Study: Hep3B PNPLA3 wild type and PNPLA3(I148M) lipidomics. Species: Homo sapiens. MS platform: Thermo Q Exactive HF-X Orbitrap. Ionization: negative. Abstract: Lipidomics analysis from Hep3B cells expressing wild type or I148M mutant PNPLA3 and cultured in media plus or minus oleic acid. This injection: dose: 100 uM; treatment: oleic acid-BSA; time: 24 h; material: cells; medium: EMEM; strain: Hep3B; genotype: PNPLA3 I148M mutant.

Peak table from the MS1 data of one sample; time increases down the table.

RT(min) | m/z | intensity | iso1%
9.21 | 662.4766 | 9.3e4 | 38
9.21 | 716.5318 | 8.1e4 | 69
9.21 | 1085.4873 | 3.9e4 | -
9.22 | 691.5565 | 5.9e4 | -
9.22 | 749.5624 | 5.7e4 | -
9.22 | 802.4640 | 5.3e4 | -
9.22 | 762.5398 | 4.5e4 | -
9.22 | 297.1618 | 4.1e4 | -
9.23 | 634.4458 | 7.3e4 | -
9.23 | 868.5709 | 6.3e4 | -
9.25 | 657.4986 | 1.3e5 | 48
9.28 | 214.3831 | 1.0e5 | -
9.28 | 559.4002 | 9.3e4 | 34
9.28 | 810.5310 | 9.0e4 | 69
9.28 | 210.9687 | 5.8e4 | -
9.28 | 678.4715 | 4.0e4 | -
9.30 | 1054.6533 | 3.4e5 | 60
9.30 | 898.5604 | 1.3e5 | 53
9.30 | 304.9139 | 4.2e4 | -
9.30 | 315.2540 | 4.0e4 | -
9.31 | 831.5029 | 5.6e4 | 75
9.33 | 804.5755 | 4.5e4 | -
9.34 | 1287.7417 | 7.1e4 | 63
9.36 | 256.9549 | 6.0e4 | -
9.36 | 348.9539 | 4.2e4 | -
9.36 | 302.8285 | 4.0e4 | -
9.37 | 1086.6795 | 1.1e5 | 54
9.37 | 810.5066 | 7.3e4 | -
9.37 | 783.5864 | 4.4e4 | -
9.37 | 294.9820 | 3.8e4 | -
9.39 | 797.5342 | 3.2e5 | -
9.39 | 916.5325 | 1.0e5 | -
9.39 | 744.5948 | 4.5e4 | -
9.40 | 743.5507 | 1.1e5 | 33
9.40 | 839.5061 | 9.1e4 | 38
9.40 | 952.4751 | 5.7e4 | 58
9.40 | 242.9946 | 4.0e4 | -
9.42 | 794.5617 | 5.2e4 | -
9.43 | 754.5026 | 9.1e4 | -
9.43 | 918.5466 | 6.3e4 | -
9.43 | 917.5363 | 6.0e4 | -
9.43 | 359.0708 | 5.9e4 | -
9.43 | 846.5364 | 4.1e4 | -
9.43 | 446.9053 | 4.0e4 | -
9.45 | 771.5665 | 2.5e5 | 42
9.45 | 742.5486 | 1.8e5 | -
9.45 | 661.4645 | 1.0e5 | -
9.45 | 836.5449 | 9.0e4 | 58
9.45 | 866.5167 | 4.8e4 | -
9.46 | 816.5012 | 2.8e5 | 52
9.46 | 688.4921 | 2.8e5 | 37
9.46 | 782.4973 | 5.0e4 | -
9.48 | 975.5215 | 1.4e5 | 75
9.48 | 806.5328 | 5.7e4 | -
9.48 | 743.6341 | 5.6e4 | -
9.48 | 756.4812 | 5.5e4 | -
9.48 | 1043.5081 | 4.8e4 | -
9.48 | 885.5390 | 4.2e4 | -
9.49 | 884.4886 | 1.0e5 | -
9.49 | 608.4511 | 9.9e4 | 55
9.49 | 540.4637 | 7.2e4 | -
9.49 | 878.4720 | 5.3e4 | -
9.49 | 908.5915 | 4.8e4 | -
9.51 | 369.3374 | 5.3e4 | -
9.51 | 792.5398 | 3.8e4 | -
9.52 | 813.5447 | 5.9e4 | -
9.54 | 828.4800 | 1.8e5 | 41
9.54 | 666.4927 | 5.8e4 | -
9.54 | 804.5748 | 5.4e4 | -
9.54 | 885.4928 | 5.0e4 | -
9.55 | 896.4673 | 6.4e4 | 75
9.57 | 706.4669 | 2.1e5 | 46
9.57 | 344.9790 | 7.4e4 | -
9.57 | 966.5820 | 3.9e4 | -
9.57 | 211.0971 | 3.8e4 | -
9.58 | 721.5504 | 3.2e5 | 50
9.58 | 660.4611 | 2.6e5 | -
9.58 | 869.5195 | 9.8e4 | 60
9.58 | 935.5869 | 8.9e4 | 50
9.60 | 652.4558 | 6.6e4 | 48
9.60 | 727.6480 | 4.9e4 | -
9.61 | 818.5558 | 7.3e4 | -
9.61 | 911.5070 | 4.5e4 | -
9.61 | 978.4919 | 4.4e4 | -
9.63 | 874.5603 | 1.9e5 | 64
9.63 | 1019.2225 | 6.5e4 | -
9.64 | 407.1686 | 1.2e5 | -
9.64 | 952.2343 | 9.4e4 | 87
9.64 | 951.2344 | 9.2e4 | -
9.64 | 269.2122 | 5.7e4 | -
9.64 | 383.3531 | 4.6e4 | -
9.64 | 728.6034 | 3.8e4 | -
9.66 | 901.5046 | 1.0e5 | -
9.67 | 854.4953 | 2.1e5 | 55
9.67 | 922.4834 | 1.0e5 | -
9.67 | 916.4670 | 5.0e4 | -
9.69 | 212.9787 | 3.2e5 | -
9.69 | 780.5199 | 1.1e5 | 57
9.69 | 829.5929 | 9.9e4 | -
9.69 | 315.2538 | 4.8e4 | -
9.69 | 638.4617 | 4.6e4 | -
9.70 | 1084.6633 | 2.7e5 | 78
9.70 | 993.4931 | 1.9e5 | 51
9.70 | 715.5115 | 1.3e5 | -
9.70 | 812.5851 | 1.0e5 | -
9.70 | 987.4756 | 9.8e4 | -
9.70 | 1061.4794 | 9.0e4 | -
9.70 | 248.9526 | 7.7e4 | -
9.70 | 775.6171 | 6.6e4 | -
9.70 | 486.9968 | 5.2e4 | -
9.72 | 1339.7334 | 2.0e5 | 83
9.72 | 573.4160 | 2.0e5 | 39
9.72 | 1225.7430 | 1.6e5 | 72
9.72 | 687.4802 | 1.6e5 | -
9.72 | 294.1792 | 8.4e4 | -
9.72 | 326.1874 | 5.3e4 | -
9.72 | 893.5340 | 4.5e4 | -
9.73 | 693.4712 | 1.9e5 | 35
9.73 | 765.5764 | 1.0e5 | -
9.73 | 311.2225 | 7.1e4 | -
9.75 | 759.5179 | 2.9e5 | 51
9.75 | 842.5164 | 2.9e5 | 62
9.75 | 827.5541 | 1.2e5 | -
9.75 | 816.6071 | 1.0e5 | -
9.75 | 804.4806 | 8.0e4 | -
9.76 | 910.5039 | 1.0e5 | -
9.76 | 820.5184 | 9.4e4 | -
9.78 | 236.1050 | 1.2e5 | -
9.78 | 681.6149 | 9.3e4 | -
9.79 | 1087.4939 | 2.7e5 | -
9.81 | 299.9190 | 3.4e5 | -
9.81 | 764.5233 | 1.8e5 | -
9.81 | 997.5160 | 1.3e5 | -
9.81 | 819.5182 | 1.3e5 | -
9.82 | 884.4363 | 3.5e5 | -
9.82 | 701.5836 | 3.0e5 | 45
9.82 | 1790.0543 | 2.9e5 | 126
9.82 | 1613.0621 | 2.7e5 | 82
9.82 | 884.6162 | 2.6e5 | -
9.82 | 1572.0862 | 2.2e5 | 87
9.82 | 967.4965 | 1.9e5 | 61
9.82 | 220.8895 | 1.7e5 | -
9.82 | 221.1344 | 1.4e5 | -
9.82 | 221.1399 | 1.3e5 | -
9.82 | 483.4416 | 1.2e5 | -
9.82 | 302.8312 | 1.1e5 | -
9.82 | 297.1620 | 1.1e5 | -
9.82 | 773.6407 | 1.0e5 | -
9.82 | 901.5052 | 9.9e4 | -
9.84 | 714.5081 | 2.9e5 | -
9.84 | 883.0722 | 2.7e5 | -
9.84 | 777.5388 | 2.7e5 | -
9.84 | 875.9333 | 2.6e5 | -
9.84 | 891.2354 | 2.4e5 | -
9.84 | 220.8831 | 2.1e5 | -
9.84 | 742.6321 | 1.9e5 | -
9.84 | 1081.4780 | 1.9e5 | 62
9.84 | 743.5953 | 1.8e5 | 60
9.84 | 876.9184 | 1.4e5 | -
9.84 | 727.5998 | 1.4e5 | -
9.84 | 232.9310 | 1.3e5 | -
9.85 | 763.6034 | 3.2e5 | -
9.85 | 884.0004 | 1.5e5 | -
9.85 | 839.6181 | 1.2e5 | -
9.85 | 339.1997 | 1.2e5 | -
9.85 | 728.6028 | 1.1e5 | -
9.87 | 859.5867 | 2.4e5 | 80
9.87 | 1088.4989 | 9.6e4 | -
9.90 | 664.4769 | 1.8e5 | 30
9.90 | 841.6278 | 7.5e4 | -
9.90 | 829.5927 | 6.9e4 | -
9.90 | 326.1876 | 6.2e4 | -
9.91 | 754.4640 | 9.1e4 | -
9.91 | 837.5462 | 8.1e4 | -
9.92 | 910.5057 | 8.6e4 | -
9.92 | 710.4781 | 4.0e4 | -
9.94 | 763.5615 | 2.0e5 | 55
9.94 | 977.5366 | 7.8e4 | -
9.94 | 228.9054 | 7.1e4 | -
9.94 | 804.4803 | 6.3e4 | -
9.94 | 820.5703 | 5.8e4 | -
9.94 | 900.5768 | 5.6e4 | -
9.94 | 723.5001 | 4.8e4 | -
9.94 | 314.1121 | 4.4e4 | -
9.94 | 854.4956 | 4.3e4 | -
9.96 | 271.0159 | 1.8e5 | -
9.96 | 787.5107 | 1.5e5 | -
9.96 | 227.0921 | 6.0e4 | -
9.97 | 1297.7628 | 1.6e5 | 71
9.97 | 922.6112 | 1.3e5 | 50
9.97 | 869.5332 | 8.7e4 | -
9.97 | 384.9353 | 7.6e4 | -
9.97 | 285.2071 | 4.6e4 | -
9.97 | 359.0708 | 4.5e4 | -
9.97 | 210.9686 | 4.2e4 | -
9.99 | 892.4664 | 6.7e4 | -
9.99 | 220.8771 | 6.2e4 | -
9.99 | 719.5338 | 5.1e4 | -
9.99 | 995.5072 | 4.9e4 | -
10.00 | 927.5220 | 1.6e5 | 57
10.00 | 803.5541 | 1.4e5 | -
10.00 | 848.4681 | 5.1e4 | -
10.00 | 684.5024 | 5.0e4 | -
10.02 | 748.4875 | 2.3e5 | 52
10.02 | 249.9635 | 1.8e5 | -
10.02 | 730.5480 | 1.6e5 | 37
10.02 | 780.4795 | 1.3e5 | -
10.02 | 898.4827 | 1.1e5 | 58
10.02 | 530.3094 | 4.2e4 | -
10.02 | 226.9655 | 3.9e4 | -
10.03 | 830.4952 | 3.0e5 | 50
10.03 | 820.5140 | 1.5e5 | -
10.03 | 529.3896 | 8.5e4 | -
10.03 | 785.5347 | 7.6e4 | -
10.03 | 966.4702 | 6.7e4 | -
10.03 | 826.4840 | 5.4e4 | -
10.03 | 430.0690 | 4.3e4 | -
10.03 | 860.4892 | 4.1e4 | -
10.05 | 759.5621 | 3.7e5 | 38
10.05 | 868.5318 | 1.1e5 | -
10.05 | 769.5028 | 9.8e4 | -
10.05 | 876.4994 | 8.5e4 | -
10.06 | 740.5237 | 7.3e4 | -
10.06 | 781.4838 | 6.6e4 | -
10.06 | 275.0763 | 5.0e4 | -
10.06 | 250.9644 | 4.4e4 | -
10.08 | 1063.6910 | 8.6e4 | -
10.08 | 936.5200 | 5.9e4 | -
10.08 | 813.4902 | 5.6e4 | -
10.08 | 203.0597 | 5.4e4 | -
10.08 | 304.9141 | 3.8e4 | -
10.09 | 1109.6950 | 1.4e5 | 63
10.09 | 300.0964 | 1.1e5 | -
10.09 | 264.9342 | 6.3e4 | -
10.09 | 845.5189 | 5.7e4 | -
10.09 | 474.2859 | 4.8e4 | -
10.10 | 892.5328 | 3.5e5 | 53
10.10 | 807.5027 | 1.9e5 | -
10.10 | 1204.6433 | 1.4e5 | 76
10.10 | 1058.6404 | 1.2e5 | 46
10.10 | 1085.6584 | 8.5e4 | -
10.10 | 232.9863 | 8.1e4 | -
10.10 | 744.4977 | 6.6e4 | -
10.10 | 1152.6241 | 6.2e4 | -
10.10 | 879.5799 | 5.7e4 | -
10.10 | 1848.2091 | 5.3e4 | 105
10.10 | 796.6367 | 4.1e4 | -
10.12 | 960.5197 | 1.0e5 | 77
10.12 | 271.2278 | 5.7e4 | -
10.12 | 741.5276 | 5.1e4 | -
10.12 | 409.3112 | 5.0e4 | -
10.14 | 863.5616 | 7.0e4 | -
10.14 | 954.5031 | 5.5e4 | -
10.15 | 878.5773 | 7.8e4 | -
10.17 | 795.5188 | 3.3e5 | 56
10.17 | 895.5342 | 1.4e5 | -
10.17 | 721.5034 | 1.2e5 | -
10.17 | 619.4664 | 7.6e4 | -
10.19 | 918.5484 | 3.2e5 | 54
10.19 | 871.5342 | 3.0e5 | 43
10.19 | 788.5204 | 9.1e4 | -
10.21 | 986.5359 | 9.9e4 | -
10.21 | 838.5404 | 7.9e4 | -
10.21 | 1054.5216 | 5.2e4 | -
10.23 | 821.5346 | 2.8e5 | 79
10.23 | 872.4673 | 1.8e5 | -
10.23 | 790.5394 | 1.3e5 | 66
10.23 | 896.5431 | 1.0e5 | -
10.23 | 1542.0509 | 8.3e4 | 89
10.23 | 766.5371 | 7.5e4 | -
10.23 | 344.9790 | 7.4e4 | -
10.23 | 675.4802 | 5.5e4 | -
10.24 | 866.4498 | 6.9e4 | -
10.26 | 702.5069 | 7.0e4 | -
10.26 | 215.1284 | 5.0e4 | -
10.27 | 244.9851 | 1.5e5 | -
10.27 | 329.0325 | 1.2e5 | -
10.27 | 674.4768 | 1.1e5 | -
10.27 | 411.3843 | 9.9e4 | -
10.27 | 644.4655 | 6.7e4 | -
10.27 | 595.3253 | 6.3e4 | -
10.29 | 722.5876 | 6.7e4 | -
10.30 | 684.5032 | 1.0e5 | -
10.30 | 927.5221 | 7.1e4 | -
10.32 | 898.4818 | 2.5e5 | 57
10.32 | 892.4656 | 2.0e5 | 56
10.32 | 1028.4416 | 9.7e4 | -
10.32 | 484.9997 | 8.0e4 | -
10.32 | 730.6574 | 7.9e4 | -
10.32 | 229.1443 | 4.7e4 | -
10.33 | 735.5806 | 1.7e5 | -
10.33 | 694.4820 | 1.4e5 | -
10.33 | 966.4707 | 1.2e5 | -
10.33 | 815.5075 | 1.1e5 | -
10.33 | 876.4964 | 1.1e5 | -
10.33 | 1526.0206 | 1.0e5 | 97
10.33 | 730.5806 | 7.7e4 | -
10.33 | 801.6136 | 7.3e4 | -
10.33 | 1273.7623 | 6.2e4 | -
10.33 | 1034.4570 | 6.0e4 | -
10.34 | 1094.6845 | 3.7e5 | 76
10.34 | 960.4534 | 1.1e5 | -
10.34 | 687.4808 | 8.9e4 | -
10.34 | 207.0882 | 7.7e4 | -
10.34 | 768.6824 | 6.8e4 | -
10.34 | 220.8772 | 6.4e4 | -
10.34 | 782.5349 | 5.3e4 | -
10.34 | 482.3352 | 4.9e4 | -
10.36 | 571.4695 | 1.5e5 | -
10.36 | 544.4502 | 1.4e5 | 42
10.36 | 708.5184 | 1.2e5 | -
10.36 | 242.9432 | 1.2e5 | -
10.36 | 248.9525 | 7.9e4 | -
10.36 | 714.5033 | 6.6e4 | -
10.38 | 724.4931 | 2.9e5 | 54
10.38 | 951.5219 | 2.6e5 | 42
10.38 | 508.4734 | 2.1e5 | -
10.38 | 760.5583 | 1.9e5 | -
10.38 | 845.5974 | 1.5e5 | -
10.38 | 815.6513 | 1.4e5 | 65
10.38 | 241.9959 | 1.0e5 | -
10.38 | 846.5308 | 8.7e4 | -
10.38 | 216.8791 | 7.0e4 | -
10.38 | 787.5121 | 7.0e4 | -
10.38 | 1538.0486 | 6.8e4 | -
10.38 | 816.5068 | 6.3e4 | -
10.39 | 748.6126 | 1.9e5 | -
10.39 | 894.5460 | 7.0e4 | -
10.39 | 752.5415 | 5.4e4 | -
10.39 | 315.2537 | 5.2e4 | -
10.40 | 1089.5109 | 8.3e4 | -
10.40 | 219.8782 | 5.5e4 | -
10.42 | 232.9863 | 1.0e5 | -
10.42 | 761.5617 | 9.8e4 | -
10.42 | 974.6028 | 8.6e4 | -
10.42 | 1015.5069 | 8.5e4 | -
10.42 | 481.4625 | 8.3e4 | -
10.42 | 701.4962 | 7.7e4 | -
10.42 | 715.6128 | 7.3e4 | -
10.42 | 228.9055 | 6.5e4 | -
10.43 | 860.6104 | 1.7e5 | 41
10.43 | 1021.5253 | 1.6e5 | -
10.43 | 876.5763 | 1.5e5 | -
10.43 | 1660.0861 | 7.3e4 | -
10.43 | 297.1620 | 6.9e4 | -
10.43 | 210.8836 | 4.7e4 | -
10.45 | 711.6530 | 2.8e5 | -
10.45 | 823.6231 | 1.6e5 | 67
10.45 | 727.6001 | 1.4e5 | -
10.45 | 212.9104 | 9.6e4 | -
10.45 | 839.6160 | 8.6e4 | -
10.45 | 313.2385 | 6.9e4 | -
10.46 | 859.5864 | 2.0e5 | -
10.46 | 727.6454 | 1.9e5 | -
10.46 | 795.6351 | 1.7e5 | -
10.46 | 849.5652 | 1.5e5 | -
10.46 | 977.4960 | 1.0e5 | -
10.46 | 236.1051 | 1.0e5 | -
10.46 | 856.5323 | 9.5e4 | -
10.46 | 971.4768 | 8.3e4 | -
10.46 | 239.0921 | 8.0e4 | -
10.46 | 764.6053 | 6.3e4 | -
10.48 | 909.5071 | 2.3e5 | 43
10.48 | 699.6172 | 1.2e5 | -
10.48 | 720.4966 | 7.6e4 | -
10.48 | 462.3223 | 7.6e4 | -
10.49 | 795.5874 | 2.4e5 | 49
10.49 | 903.4919 | 1.9e5 | -
10.49 | 763.5371 | 1.6e5 | -
10.49 | 773.1409 | 1.3e5 | 97
10.49 | 1548.0695 | 1.3e5 | 132
10.49 | 829.5937 | 1.1e5 | -
10.49 | 236.9298 | 8.1e4 | -
10.49 | 831.6467 | 7.0e4 | -
10.51 | 811.5824 | 2.3e5 | 50
10.51 | 743.5935 | 1.4e5 | 50
10.51 | 840.5681 | 8.9e4 | -
10.52 | 767.3019 | 1.3e5 | -
10.52 | 791.6133 | 6.8e4 | -
10.54 | 1586.1070 | 1.2e5 | -
10.54 | 833.6023 | 9.3e4 | -
10.55 | 747.9220 | 2.3e5 | 69
10.55 | 878.5275 | 1.9e5 | -
10.55 | 794.5552 | 1.5e5 | -
10.57 | 1518.1196 | 3.5e5 | 99
10.57 | 214.3815 | 3.2e5 | -
10.58 | 861.5457 | 2.2e5 | 54
10.58 | 764.5554 | 2.2e5 | -
10.58 | 700.4917 | 2.1e5 | -
10.58 | 816.6019 | 1.3e5 | -
10.58 | 1512.0942 | 1.3e5 | -
10.58 | 754.5759 | 1.2e5 | -
10.58 | 741.5817 | 1.0e5 | -
10.60 | 741.6471 | 3.7e5 | -
10.60 | 747.1913 | 3.5e5 | 65
10.60 | 747.9602 | 2.6e5 | 67
10.60 | 737.5374 | 2.5e5 | 61
10.60 | 831.5276 | 1.9e5 | -
10.60 | 729.6454 | 5.5e4 | -
10.61 | 945.5101 | 1.9e5 | -
